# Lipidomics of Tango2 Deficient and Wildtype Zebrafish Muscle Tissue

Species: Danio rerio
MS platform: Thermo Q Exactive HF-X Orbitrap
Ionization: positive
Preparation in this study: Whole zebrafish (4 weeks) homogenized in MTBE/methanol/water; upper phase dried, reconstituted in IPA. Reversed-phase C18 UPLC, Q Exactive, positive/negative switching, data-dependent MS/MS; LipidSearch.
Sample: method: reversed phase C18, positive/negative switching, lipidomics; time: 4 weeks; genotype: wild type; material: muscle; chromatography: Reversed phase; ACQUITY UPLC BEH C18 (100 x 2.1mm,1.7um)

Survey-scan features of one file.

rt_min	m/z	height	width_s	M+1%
9.60	828.5535	1.9e7	20	-
9.60	1647.1276	5.8e6	7	-
9.62	719.5708	2.8e7	10	43
9.62	496.3405	6.0e6	11	-
9.62	201.7668	4.6e6	6	-
9.64	218.8306	2.1e7	32	-
9.66	1622.1556	7.4e7	7	110
9.66	1570.1250	3.2e7	5	93
9.66	1714.1840	5.4e6	5	-
9.68	1572.1348	4.7e7	12	-
9.68	613.5197	2.7e7	8	45
9.68	1699.1500	7.0e6	5	54
9.70	1584.1411	5.2e7	7	97
9.70	764.5598	4.7e7	7	49
9.70	934.6322	3.7e7	7	71
9.70	786.5644	3.2e7	7	53
9.70	882.6000	2.7e7	8	46
9.70	714.5095	2.2e7	12	56
9.70	573.4886	2.0e7	8	46
9.70	680.5242	1.4e7	10	42
9.70	1534.1207	1.2e7	6	-
9.70	1636.1473	1.2e7	13	118
9.70	1742.2079	4.8e6	6	-
9.72	740.5228	7.8e7	8	43
9.72	804.5912	6.3e7	7	51
9.72	599.5040	5.2e7	8	43
9.72	1554.1433	4.9e7	7	35
9.72	1548.1402	3.9e7	10	90
9.72	725.5514	3.7e7	5	52
9.72	1560.1384	2.6e7	10	104
9.72	854.5674	1.2e7	10	51
9.72	663.4988	1.2e7	7	50
9.72	816.5916	1.1e7	6	55
9.72	844.5850	9.9e6	7	53
9.72	818.6068	9.7e6	8	-
9.74	1526.1188	7.4e7	15	-
9.74	884.6174	6.1e7	7	48
9.74	1690.1815	5.5e7	6	112
9.74	1652.1673	4.6e7	6	93
9.74	1608.1637	3.2e7	5	110
